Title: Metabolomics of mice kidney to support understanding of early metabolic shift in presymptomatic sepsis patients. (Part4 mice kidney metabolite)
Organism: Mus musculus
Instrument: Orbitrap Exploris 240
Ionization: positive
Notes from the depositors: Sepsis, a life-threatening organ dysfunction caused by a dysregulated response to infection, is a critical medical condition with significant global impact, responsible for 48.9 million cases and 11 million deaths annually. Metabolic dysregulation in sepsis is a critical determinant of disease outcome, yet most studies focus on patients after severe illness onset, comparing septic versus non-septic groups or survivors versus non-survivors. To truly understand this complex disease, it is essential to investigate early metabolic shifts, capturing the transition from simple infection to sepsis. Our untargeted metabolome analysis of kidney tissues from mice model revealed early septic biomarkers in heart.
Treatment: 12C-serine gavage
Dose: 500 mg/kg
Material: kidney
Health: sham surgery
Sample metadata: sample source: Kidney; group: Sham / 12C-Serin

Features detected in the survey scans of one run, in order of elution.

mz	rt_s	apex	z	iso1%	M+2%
749.559	555	9.0e5	-	-	-
835.626	555	8.9e5	-	-	-
675.700	555	8.8e5	-	-	-
675.415	555	7.8e5	-	-	-
834.629	555	6.8e5	-	-	-
749.612	555	6.2e5	-	-	-
887.665	555	6.1e5	-	-	-
712.132	555	6.1e5	-	-	-
837.388	555	5.7e5	-	-	-
793.591	555	5.4e5	-	-	-
676.605	555	4.9e5	-	-	-
792.088	555	4.3e5	-	-	-
749.189	555	4.3e5	-	-	-
745.404	555	4.1e5	-	-	-
503.205	555	4.0e5	-	-	-
745.773	555	4.0e5	-	-	-
714.130	555	3.7e5	-	-	-
946.711	555	3.7e5	-	-	-
837.621	555	3.6e5	-	-	-
791.256	555	3.6e5	-	-	-
945.108	555	3.5e5	-	-	-
359.243	555	1.7e6	1	24	-
834.040	555	1.4e6	-	-	-
292.248	555	1.4e6	-	-	-
394.280	555	1.2e6	-	-	-
487.231	555	1.1e6	-	-	-
787.704	555	1.1e6	-	-	-
749.348	555	9.6e5	-	-	-
465.249	555	9.4e5	-	-	-
748.930	555	9.3e5	-	-	-
710.434	555	8.5e5	-	-	-
945.176	555	7.7e5	3	151	-
789.370	555	7.7e5	1	51	-
886.042	555	6.7e5	-	-	-
363.311	555	6.6e5	-	-	-
787.039	555	6.6e5	-	-	-
790.979	555	6.3e5	-	-	-
837.920	555	5.9e5	-	-	-
786.871	555	5.4e5	-	-	-
710.185	555	5.2e5	-	-	-
